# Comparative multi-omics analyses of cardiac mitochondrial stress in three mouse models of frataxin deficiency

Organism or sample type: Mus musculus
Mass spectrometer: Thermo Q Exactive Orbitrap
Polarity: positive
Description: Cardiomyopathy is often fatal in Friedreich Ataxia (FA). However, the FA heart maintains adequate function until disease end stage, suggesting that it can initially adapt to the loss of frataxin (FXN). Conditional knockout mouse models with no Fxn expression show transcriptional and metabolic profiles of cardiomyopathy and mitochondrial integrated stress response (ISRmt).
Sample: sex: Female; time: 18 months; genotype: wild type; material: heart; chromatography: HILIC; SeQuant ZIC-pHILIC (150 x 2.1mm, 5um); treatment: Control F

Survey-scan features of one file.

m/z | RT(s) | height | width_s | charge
171.077 | 494 | 1.5e5 | 15 | -
249.082 | 494 | 8.3e4 | 12 | -
181.021 | 494 | 5.3e4 | 27 | -
216.123 | 496 | 2.2e5 | 15 | 1
192.123 | 496 | 1.7e5 | 14 | -
265.059 | 496 | 1.4e5 | 12 | -
257.074 | 496 | 7.4e4 | 20 | -
213.124 | 496 | 5.5e4 | 53 | -
118.079 | 496 | 4.6e4 | 15 | -
304.063 | 496 | 4.4e4 | 12 | -
194.118 | 497 | 4.3e5 | 28 | -
130.050 | 497 | 2.5e5 | 16 | -
246.095 | 497 | 2.1e5 | 12 | -
219.134 | 497 | 7.4e4 | 12 | -
201.124 | 497 | 6.8e4 | 43 | -
320.040 | 497 | 5.0e4 | 16 | -
94.065 | 498 | 3.5e5 | 21 | -
189.073 | 498 | 2.3e5 | 10 | -
215.139 | 498 | 2.0e5 | 14 | -
118.081 | 498 | 8.5e4 | 10 | -
215.223 | 499 | 3.0e5 | 77 | 1
227.223 | 499 | 2.8e5 | 74 | -
263.085 | 499 | 1.2e5 | 15 | -
206.046 | 499 | 1.0e5 | 15 | -
103.087 | 499 | 7.8e4 | 60 | -
119.016 | 499 | 6.1e4 | 12 | -
112.087 | 499 | 5.2e4 | 55 | -
299.091 | 499 | 5.2e4 | 15 | -
241.166 | 499 | 3.4e4 | 16 | -
158.165 | 500 | 4.5e5 | 51 | 1
279.063 | 500 | 1.8e5 | 16 | -
144.982 | 500 | 9.4e4 | 78 | -
132.077 | 500 | 9.1e4 | 5 | -
127.087 | 500 | 6.7e4 | 96 | -
129.139 | 500 | 6.5e4 | 55 | -
305.134 | 500 | 6.5e4 | 14 | -
162.050 | 500 | 6.4e4 | 11 | -
176.165 | 500 | 6.4e4 | 15 | -
314.139 | 500 | 4.8e4 | 10 | -
227.061 | 500 | 4.7e4 | 72 | -
171.090 | 500 | 4.3e4 | 5 | -
242.152 | 500 | 3.9e4 | 15 | -
183.033 | 500 | 3.5e4 | 54 | -
160.145 | 502 | 1.6e5 | 12 | -
104.992 | 502 | 1.6e5 | 38 | -
203.223 | 502 | 1.3e5 | 78 | -
190.108 | 502 | 8.9e4 | 82 | -
119.083 | 502 | 5.6e4 | 10 | -
136.039 | 502 | 4.2e4 | 85 | -
147.077 | 502 | 3.9e4 | 64 | -
214.056 | 502 | 3.4e4 | 17 | -
234.077 | 503 | 2.2e5 | 15 | -
257.081 | 503 | 1.6e5 | 15 | -
277.090 | 503 | 8.8e4 | 10 | -
140.082 | 503 | 5.4e4 | 90 | -
153.102 | 503 | 5.4e4 | 57 | -
268.061 | 503 | 5.3e4 | 11 | -
134.071 | 503 | 4.7e4 | 48 | -
291.070 | 503 | 4.5e4 | 16 | -
226.129 | 503 | 4.3e4 | 9 | -
122.060 | 503 | 4.3e4 | 72 | -
274.059 | 503 | 4.2e4 | 14 | -
353.099 | 503 | 4.2e4 | 7 | -
154.098 | 503 | 3.3e4 | 15 | -
205.119 | 504 | 2.7e5 | 11 | -
192.074 | 504 | 2.0e5 | 11 | -
152.071 | 504 | 1.6e5 | 36 | -
186.087 | 504 | 1.3e5 | 11 | -
312.123 | 504 | 1.1e5 | 9 | -
122.547 | 504 | 9.6e4 | 21 | -
168.077 | 504 | 7.8e4 | 16 | -
102.034 | 504 | 6.3e4 | 11 | -
250.051 | 504 | 5.5e4 | 10 | -
334.105 | 504 | 5.1e4 | 9 | -
181.015 | 504 | 4.8e4 | 34 | -
156.077 | 504 | 4.5e4 | 46 | -
159.100 | 504 | 4.3e4 | 90 | -
834.239 | 504 | 4.2e4 | 45 | -
274.089 | 504 | 4.0e4 | 10 | -
237.170 | 504 | 3.5e4 | 66 | -
322.055 | 505 | 3.3e5 | 11 | 1
70.065 | 505 | 3.0e5 | 14 | -
174.149 | 505 | 3.0e5 | 14 | -
219.098 | 505 | 2.1e5 | 12 | -
198.087 | 505 | 6.8e4 | 11 | -
423.093 | 505 | 6.3e4 | 17 | -
392.149 | 505 | 5.0e4 | 9 | -
328.063 | 505 | 3.9e4 | 9 | -
239.088 | 507 | 2.6e5 | 14 | 1
159.113 | 507 | 2.3e5 | 28 | -
157.097 | 507 | 1.6e5 | 15 | -
214.039 | 507 | 1.6e5 | 14 | -
277.047 | 507 | 1.5e5 | 14 | -
347.107 | 507 | 1.1e5 | 10 | -
244.129 | 507 | 4.3e4 | 15 | -
263.136 | 507 | 3.9e4 | 11 | -
310.107 | 507 | 3.3e4 | 6 | -
198.061 | 507 | 3.3e4 | 15 | -
117.068 | 508 | 1.0e5 | 12 | -
164.067 | 508 | 1.0e5 | 83 | -
241.079 | 508 | 8.4e4 | 9 | -
181.037 | 508 | 6.3e4 | 69 | -
170.081 | 508 | 5.0e4 | 18 | -
833.241 | 508 | 4.9e4 | 91 | -
195.088 | 508 | 4.9e4 | 77 | -
286.033 | 508 | 4.7e4 | 10 | -
98.060 | 508 | 3.9e4 | 77 | -
318.024 | 508 | 3.8e4 | 9 | -
175.023 | 508 | 3.6e4 | 7 | -
294.206 | 508 | 3.4e4 | 18 | -
161.092 | 508 | 3.2e4 | 44 | -
258.040 | 509 | 1.2e5 | 12 | -
164.092 | 509 | 7.5e4 | 16 | -
261.070 | 509 | 7.0e4 | 14 | -
157.061 | 509 | 5.4e4 | 15 | -
688.155 | 509 | 4.6e4 | 9 | -
296.042 | 509 | 4.0e4 | 10 | -
139.018 | 510 | 3.5e5 | 86 | -
104.112 | 510 | 1.4e5 | 16 | -
182.026 | 510 | 9.2e4 | 45 | -
97.991 | 510 | 3.3e4 | 32 | -
104.111 | 511 | 4.1e5 | 15 | -
270.202 | 511 | 1.6e5 | 11 | -
243.184 | 511 | 1.1e5 | 11 | -
231.170 | 511 | 7.7e4 | 11 | -
267.137 | 511 | 7.5e4 | 16 | -
148.114 | 511 | 5.5e4 | 11 | -
299.066 | 511 | 5.2e4 | 10 | -
245.043 | 511 | 4.8e4 | 37 | -
181.097 | 511 | 4.4e4 | 90 | -
217.107 | 511 | 3.8e4 | 16 | -
191.081 | 511 | 3.2e4 | 11 | -
164.074 | 513 | 1.6e5 | 15 | -
106.111 | 513 | 1.4e5 | 15 | -
249.109 | 513 | 1.2e5 | 12 | -
229.133 | 513 | 9.5e4 | 7 | -
368.149 | 513 | 5.1e4 | 12 | -
292.071 | 513 | 4.5e4 | 9 | -
317.085 | 513 | 3.4e4 | 15 | -
105.104 | 514 | 2.0e5 | 16 | -
209.052 | 514 | 1.4e5 | 20 | -
98.975 | 514 | 9.6e4 | 87 | -
230.169 | 514 | 6.0e4 | 7 | -
251.044 | 514 | 4.8e4 | 12 | -
204.995 | 514 | 4.7e4 | 83 | -
139.998 | 514 | 4.5e4 | 32 | -
184.045 | 515 | 1.6e5 | 41 | -
269.044 | 515 | 1.1e5 | 10 | -
147.047 | 515 | 8.7e4 | 14 | -
126.022 | 515 | 6.3e4 | 43 | -
181.020 | 515 | 6.3e4 | 27 | -
201.027 | 515 | 5.8e4 | 64 | -
104.114 | 515 | 5.6e4 | 16 | -
104.099 | 515 | 5.2e4 | 12 | -
158.996 | 515 | 4.1e4 | 21 | -
265.052 | 515 | 3.9e4 | 12 | -
457.302 | 515 | 3.8e4 | 11 | -
170.096 | 515 | 3.6e4 | 16 | -
292.035 | 515 | 3.6e4 | 9 | -
225.196 | 515 | 3.6e4 | 92 | -
104.115 | 515 | 3.4e4 | 12 | -
179.128 | 515 | 3.3e4 | 29 | -
104.110 | 516 | 2.7e5 | 16 | -
183.062 | 516 | 2.2e5 | 96 | -
142.086 | 516 | 1.7e5 | 17 | -
180.978 | 516 | 1.1e5 | 39 | -
104.101 | 516 | 7.2e4 | 11 | -
294.093 | 516 | 6.1e4 | 6 | -
104.119 | 516 | 5.2e4 | 11 | -
310.071 | 516 | 5.1e4 | 14 | -
235.066 | 516 | 4.8e4 | 14 | -
291.026 | 516 | 4.5e4 | 10 | -
245.181 | 516 | 3.8e4 | 9 | -
198.168 | 516 | 3.8e4 | 46 | -
239.106 | 516 | 3.6e4 | 14 | -
141.066 | 518 | 2.7e5 | 14 | -
124.076 | 518 | 2.6e5 | 16 | -
115.087 | 518 | 1.4e5 | 104 | -
240.066 | 518 | 7.5e4 | 44 | -
267.111 | 518 | 6.3e4 | 11 | -
294.001 | 518 | 5.8e4 | 10 | -
148.993 | 518 | 5.1e4 | 18 | -
253.067 | 518 | 4.9e4 | 11 | -
238.987 | 518 | 4.1e4 | 15 | -
168.025 | 518 | 4.0e4 | 9 | -
212.986 | 518 | 3.7e4 | 15 | -
307.063 | 518 | 3.6e4 | 15 | -
143.082 | 519 | 1.9e5 | 12 | -
239.019 | 519 | 1.8e5 | 21 | -
190.144 | 519 | 1.4e5 | 11 | -
146.019 | 519 | 6.1e4 | 16 | -
341.992 | 519 | 5.1e4 | 16 | -
277.201 | 519 | 3.5e4 | 10 | -
218.155 | 519 | 3.4e4 | 6 | -
223.058 | 520 | 4.6e5 | 134 | -
323.040 | 520 | 1.9e5 | 23 | 1
184.003 | 520 | 1.8e5 | 23 | -
124.024 | 520 | 1.5e5 | 89 | -
379.994 | 520 | 1.1e5 | 12 | -
197.059 | 520 | 1.1e5 | 7 | -
223.052 | 520 | 7.6e4 | 48 | -
158.013 | 520 | 7.1e4 | 81 | -
338.967 | 520 | 7.1e4 | 12 | -
242.115 | 520 | 6.9e4 | 9 | -
340.997 | 520 | 6.8e4 | 18 | -
155.118 | 520 | 4.8e4 | 9 | -
197.009 | 520 | 4.5e4 | 7 | -
260.044 | 520 | 4.1e4 | 6 | -
255.980 | 520 | 4.0e4 | 14 | -
196.035 | 520 | 4.0e4 | 5 | -
208.025 | 520 | 3.5e4 | 16 | -
339.018 | 521 | 3.1e5 | 25 | -
199.039 | 521 | 2.8e5 | 137 | -
226.048 | 521 | 1.4e5 | 97 | -
224.979 | 521 | 9.8e4 | 16 | -
266.006 | 521 | 9.7e4 | 12 | -
304.008 | 521 | 6.5e4 | 21 | -
263.031 | 521 | 6.2e4 | 14 | -
369.213 | 521 | 6.2e4 | 12 | -
224.051 | 521 | 6.1e4 | 83 | -
140.071 | 521 | 5.4e4 | 12 | -
265.956 | 521 | 5.4e4 | 15 | -
189.087 | 521 | 4.1e4 | 7 | -
125.025 | 521 | 3.9e4 | 14 | -
139.018 | 523 | 3.3e5 | 9 | -
207.078 | 523 | 2.2e5 | 122 | -
281.030 | 523 | 1.6e5 | 20 | -
297.007 | 523 | 1.4e5 | 22 | -
189.123 | 523 | 1.3e5 | 11 | -
254.996 | 523 | 1.0e5 | 15 | -
224.088 | 523 | 9.8e4 | 32 | -
112.039 | 523 | 6.9e4 | 12 | -
154.050 | 523 | 6.8e4 | 25 | -
218.034 | 523 | 6.2e4 | 5 | -
153.139 | 523 | 6.0e4 | 14 | -
342.976 | 523 | 5.7e4 | 6 | -
382.969 | 523 | 5.5e4 | 11 | -
119.061 | 523 | 5.4e4 | 16 | -
325.019 | 523 | 5.4e4 | 6 | -
331.002 | 523 | 5.1e4 | 14 | -
279.159 | 523 | 4.3e4 | 23 | -
761.220 | 523 | 4.3e4 | 55 | -
185.021 | 524 | 2.3e5 | 101 | -
297.991 | 524 | 1.3e5 | 23 | -
107.967 | 524 | 1.1e5 | 22 | -
227.070 | 524 | 1.0e5 | 94 | -
294.228 | 524 | 9.3e4 | 13 | -
149.023 | 524 | 6.2e4 | 12 | -
322.006 | 524 | 5.5e4 | 16 | -
126.066 | 525 | 1.4e5 | 99 | -
388.280 | 525 | 1.3e5 | 6 | -
247.004 | 525 | 1.1e5 | 17 | -
183.025 | 525 | 8.7e4 | 38 | -
186.034 | 525 | 6.1e4 | 11 | -
404.993 | 525 | 3.6e4 | 11 | -
390.260 | 526 | 2.0e5 | 9 | -
262.982 | 526 | 1.8e5 | 20 | -
211.097 | 526 | 1.1e5 | 9 | -
364.017 | 526 | 9.5e4 | 16 | -
139.087 | 526 | 9.1e4 | 99 | -
182.048 | 526 | 5.7e4 | 9 | -
160.123 | 527 | 4.3e5 | 18 | -
144.066 | 527 | 2.0e5 | 9 | -
285.130 | 527 | 1.9e5 | 13 | -
153.066 | 527 | 1.0e5 | 101 | -
102.091 | 529 | 2.0e5 | 23 | -
160.121 | 530 | 2.3e5 | 13 | -
103.039 | 530 | 1.4e5 | 11 | -
162.614 | 530 | 9.9e4 | 13 | -
149.071 | 530 | 8.4e4 | 118 | -
209.059 | 530 | 8.2e4 | 12 | -
166.098 | 530 | 8.1e4 | 16 | -
323.088 | 530 | 4.5e4 | 9 | -
260.081 | 531 | 1.7e5 | 12 | -
345.200 | 531 | 1.5e5 | 6 | -
200.069 | 531 | 1.4e5 | 11 | -
244.103 | 531 | 1.3e5 | 10 | -
201.087 | 531 | 1.2e5 | 19 | -
305.027 | 531 | 1.0e5 | 7 | -
299.127 | 531 | 5.3e4 | 10 | -
348.070 | 531 | 4.8e4 | 9 | -
85.028 | 531 | 4.3e4 | 6 | -
97.040 | 532 | 2.6e5 | 251 | -
251.124 | 532 | 1.3e5 | 13 | -
176.128 | 532 | 1.1e5 | 6 | -
343.234 | 532 | 9.5e4 | 10 | -
115.050 | 532 | 4.2e4 | 10 | -
307.223 | 534 | 1.7e5 | 9 | -
221.186 | 534 | 1.4e5 | 5 | -
302.110 | 534 | 1.3e5 | 6 | -
101.060 | 534 | 1.0e5 | 17 | -
104.113 | 535 | 1.7e5 | 7 | -
212.128 | 535 | 1.3e5 | 9 | -
207.207 | 535 | 1.3e5 | 6 | -
280.982 | 535 | 1.0e5 | 24 | -
227.054 | 535 | 5.0e4 | 7 | -
165.055 | 536 | 3.2e5 | 17 | -
270.202 | 536 | 1.5e5 | 5 | -
245.180 | 536 | 1.5e5 | 6 | -
264.050 | 537 | 2.6e5 | 29 | -
183.085 | 537 | 2.5e5 | 21 | -
165.120 | 537 | 1.7e5 | 18 | -
123.044 | 537 | 1.5e5 | 13 | -
381.154 | 537 | 1.2e5 | 10 | -
460.041 | 537 | 7.4e4 | 21 | -
162.126 | 538 | 3.8e5 | 16 | -
122.093 | 538 | 3.8e5 | 21 | -
233.167 | 538 | 3.1e5 | 7 | -
201.055 | 538 | 1.4e5 | 4 | -
122.103 | 540 | 3.1e5 | 18 | -
104.074 | 540 | 1.6e5 | 17 | -
104.067 | 540 | 1.6e5 | 13 | -
173.092 | 540 | 7.1e4 | 21 | -
122.118 | 541 | 3.9e5 | 4 | -
462.176 | 541 | 3.7e5 | 16 | -
86.060 | 541 | 2.7e5 | 23 | -
116.143 | 541 | 2.6e5 | 67 | -
446.198 | 541 | 1.8e5 | 12 | -
423.114 | 541 | 1.5e5 | 4 | -
112.039 | 541 | 6.5e4 | 11 | -
327.143 | 541 | 6.1e4 | 22 | -
73.052 | 542 | 3.0e5 | 7 | -
265.112 | 542 | 2.3e5 | 12 | -
87.044 | 542 | 2.2e5 | 11 | -
261.144 | 542 | 4.8e4 | 12 | -
291.191 | 543 | 3.5e5 | 11 | -
144.102 | 543 | 3.1e5 | 12 | -
319.076 | 543 | 2.4e5 | 21 | -
499.112 | 543 | 1.9e5 | 10 | -
283.058 | 543 | 7.9e4 | 28 | -
280.070 | 544 | 4.1e5 | 26 | -
341.102 | 544 | 2.2e5 | 15 | -
115.087 | 544 | 2.1e5 | 29 | -
97.076 | 544 | 1.7e5 | 6 | -
124.024 | 544 | 1.7e5 | 29 | -
100.112 | 544 | 1.6e5 | 10 | -
243.035 | 544 | 5.6e4 | 16 | -
344.098 | 546 | 3.5e5 | 27 | -
129.066 | 546 | 2.3e5 | 11 | -
131.082 | 546 | 1.7e5 | 30 | -
305.027 | 546 | 1.2e5 | 22 | -
242.081 | 546 | 7.5e4 | 19 | -
105.068 | 546 | 5.9e4 | 12 | -
136.076 | 547 | 3.4e5 | 21 | -
245.098 | 547 | 3.3e5 | 19 | -
73.052 | 547 | 2.8e5 | 10 | -
203.223 | 547 | 2.4e5 | 31 | -
200.059 | 547 | 2.2e5 | 7 | -
110.060 | 547 | 1.8e5 | 17 | -
568.421 | 547 | 1.6e5 | 15 | -
326.148 | 547 | 1.4e5 | 22 | -
179.064 | 547 | 1.3e5 | 49 | -
156.138 | 547 | 1.2e5 | 40 | -
315.158 | 547 | 1.1e5 | 6 | -
161.092 | 548 | 3.9e5 | 11 | -
122.104 | 548 | 2.8e5 | 6 | -
267.113 | 548 | 2.5e5 | 12 | -
103.131 | 548 | 1.6e5 | 10 | -
276.155 | 548 | 1.5e5 | 10 | -
244.094 | 548 | 1.5e5 | 6 | -
228.051 | 548 | 1.4e5 | 16 | -
139.087 | 548 | 1.4e5 | 25 | -
113.071 | 548 | 1.3e5 | 57 | -
164.143 | 548 | 1.2e5 | 9 | -
128.107 | 548 | 1.2e5 | 58 | -
122.094 | 549 | 3.1e5 | 15 | -
194.118 | 549 | 2.4e5 | 56 | -
122.060 | 549 | 2.2e5 | 12 | -
439.091 | 549 | 2.0e5 | 15 | -
168.123 | 549 | 1.5e5 | 43 | -
185.165 | 549 | 1.3e5 | 39 | -
142.123 | 549 | 1.0e5 | 31 | -
159.158 | 549 | 9.9e4 | 10 | -
760.220 | 549 | 9.4e4 | 63 | -
183.025 | 549 | 5.4e4 | 12 | -
611.185 | 549 | 3.4e4 | 13 | -
180.044 | 551 | 4.8e5 | 22 | -
171.113 | 551 | 4.8e5 | 43 | -
126.055 | 551 | 2.5e5 | 76 | -
154.005 | 551 | 2.4e5 | 25 | -
369.154 | 551 | 2.4e5 | 12 | -
278.008 | 551 | 2.0e5 | 22 | -
272.126 | 551 | 1.9e5 | 13 | -
244.129 | 551 | 1.8e5 | 7 | -
170.970 | 551 | 1.8e5 | 15 | -
263.055 | 551 | 1.6e5 | 12 | -
225.029 | 551 | 1.4e5 | 11 | -
157.061 | 551 | 1.3e5 | 15 | -
259.013 | 551 | 1.3e5 | 16 | -
392.288 | 551 | 1.2e5 | 30 | -
184.046 | 551 | 1.1e5 | 38 | -
167.082 | 551 | 1.1e5 | 45 | -
304.176 | 551 | 1.0e5 | 22 | -
270.148 | 551 | 1.0e5 | 10 | -
119.061 | 551 | 9.5e4 | 13 | -
120.056 | 551 | 9.0e4 | 40 | -
223.053 | 551 | 5.6e4 | 11 | -
407.101 | 552 | 2.6e5 | 12 | -
244.112 | 552 | 1.8e5 | 11 | -
144.982 | 552 | 1.7e5 | 23 | -
